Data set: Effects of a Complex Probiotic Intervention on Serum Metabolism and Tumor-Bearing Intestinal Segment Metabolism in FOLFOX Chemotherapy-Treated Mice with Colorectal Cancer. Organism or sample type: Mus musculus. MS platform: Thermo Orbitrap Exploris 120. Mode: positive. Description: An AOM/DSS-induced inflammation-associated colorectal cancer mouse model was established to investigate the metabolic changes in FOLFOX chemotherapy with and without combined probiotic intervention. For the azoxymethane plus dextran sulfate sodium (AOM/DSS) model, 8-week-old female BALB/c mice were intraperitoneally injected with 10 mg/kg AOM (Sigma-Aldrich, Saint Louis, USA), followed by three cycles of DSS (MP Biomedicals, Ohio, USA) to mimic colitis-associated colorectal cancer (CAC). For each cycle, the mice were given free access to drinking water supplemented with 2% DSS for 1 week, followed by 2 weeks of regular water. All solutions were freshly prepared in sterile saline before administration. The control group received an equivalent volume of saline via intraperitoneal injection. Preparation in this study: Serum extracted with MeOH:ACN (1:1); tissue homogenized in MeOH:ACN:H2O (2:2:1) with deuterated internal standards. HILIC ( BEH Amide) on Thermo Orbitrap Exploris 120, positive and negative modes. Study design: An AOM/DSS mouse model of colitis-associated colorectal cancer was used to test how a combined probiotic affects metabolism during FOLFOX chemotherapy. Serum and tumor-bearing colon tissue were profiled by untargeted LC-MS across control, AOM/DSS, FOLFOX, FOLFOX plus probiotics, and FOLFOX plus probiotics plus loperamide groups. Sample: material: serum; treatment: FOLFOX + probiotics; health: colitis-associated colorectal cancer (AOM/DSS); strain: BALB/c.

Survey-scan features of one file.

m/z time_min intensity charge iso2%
288.027 3.03 2.1e5 - -
318.878 3.03 2.0e5 - -
220.941 3.03 1.9e5 - -
672.722 3.03 1.9e5 - -
473.781 3.03 1.8e5 - -
532.804 3.03 1.7e5 - -
474.906 3.03 1.6e5 - -
294.879 3.03 1.6e5 - -
456.831 3.03 1.5e5 - -
276.850 3.03 1.5e5 - -
433.845 3.03 1.5e5 - -
908.600 3.03 1.5e5 - -
335.868 3.03 1.4e5 - -
293.973 3.03 1.3e5 - -
122.924 3.03 1.2e5 - -
208.014 3.03 1.2e5 - -
375.804 3.03 1.2e5 - -
77.927 3.03 1.1e5 - -
591.387 3.03 1.1e5 - -
416.761 3.03 1.0e5 - -
547.360 3.03 1.0e5 - -
586.785 3.03 9.6e4 - -
510.799 3.03 9.2e4 - -
453.210 3.03 8.5e4 - -
96.928 3.04 2.3e6 - -
387.936 3.04 1.6e6 - -
395.098 3.04 1.3e6 - -
412.764 3.04 1.2e6 - -
84.911 3.04 1.1e6 - -
289.959 3.04 8.0e5 - -
205.998 3.04 5.7e5 - -
485.913 3.04 5.7e5 - -
130.086 3.04 5.2e5 - -
570.761 3.04 5.0e5 - -
86.909 3.04 4.7e5 - -
389.935 3.04 4.2e5 - -
427.871 3.04 3.8e5 - -
345.926 3.04 3.4e5 - -
512.740 3.04 2.4e5 - -
376.825 3.04 2.3e5 - -
474.764 3.04 2.2e5 - -
572.764 3.04 1.8e5 - -
362.905 3.04 1.7e5 - -
492.882 3.04 1.6e5 - -
195.881 3.04 1.5e5 - -
468.731 3.04 1.5e5 - -
221.956 3.04 1.5e5 - -
634.740 3.04 1.4e5 - -
554.809 3.04 1.4e5 - -
796.525 3.04 1.4e5 - -
574.720 3.04 1.3e5 - -
572.883 3.04 1.3e5 - -
220.901 3.04 1.1e5 - -
357.159 3.04 1.1e5 - -
411.877 3.04 1.0e5 - -
476.763 3.04 9.9e4 - -
648.653 3.04 9.7e4 - -
178.863 3.04 8.9e4 - -
844.526 3.04 8.3e4 - -
141.913 3.04 7.3e4 - -
314.787 3.05 2.0e6 - -
156.042 3.05 3.6e5 - -
672.698 3.05 2.0e5 - -
396.790 3.05 1.6e5 - -
550.676 3.05 1.6e5 - -
140.047 3.05 1.5e5 - -
247.949 3.05 1.5e5 - -
512.719 3.05 1.4e5 - -
432.841 3.05 1.3e5 - -
824.556 3.05 1.1e5 - -
98.926 3.05 7.2e4 - -
323.039 3.07 1.8e6 1 -
360.995 3.07 1.0e6 - -
160.901 3.07 9.3e5 - -
232.842 3.07 8.1e5 - -
285.083 3.07 7.9e5 - -
370.754 3.07 7.6e5 - -
316.785 3.07 7.1e5 - -
153.041 3.07 6.3e5 - -
372.752 3.07 3.5e5 - -
414.744 3.07 3.2e5 - -
350.896 3.07 3.1e5 - -
196.952 3.07 2.5e5 - -
452.700 3.07 2.3e5 - -
234.840 3.07 2.2e5 - -
514.699 3.07 2.2e5 - -
576.698 3.07 2.0e5 - -
415.739 3.07 1.7e5 - -
638.699 3.07 1.7e5 - -
476.744 3.07 1.6e5 - -
416.742 3.07 1.5e5 - -
376.788 3.07 1.4e5 - -
676.656 3.07 1.3e5 - -
516.698 3.07 1.3e5 - -
454.698 3.07 1.2e5 - -
276.832 3.07 1.2e5 - -
333.793 3.07 1.1e5 - -
398.951 3.07 1.1e5 - -
678.652 3.07 1.0e5 - -
640.698 3.07 9.3e4 - -
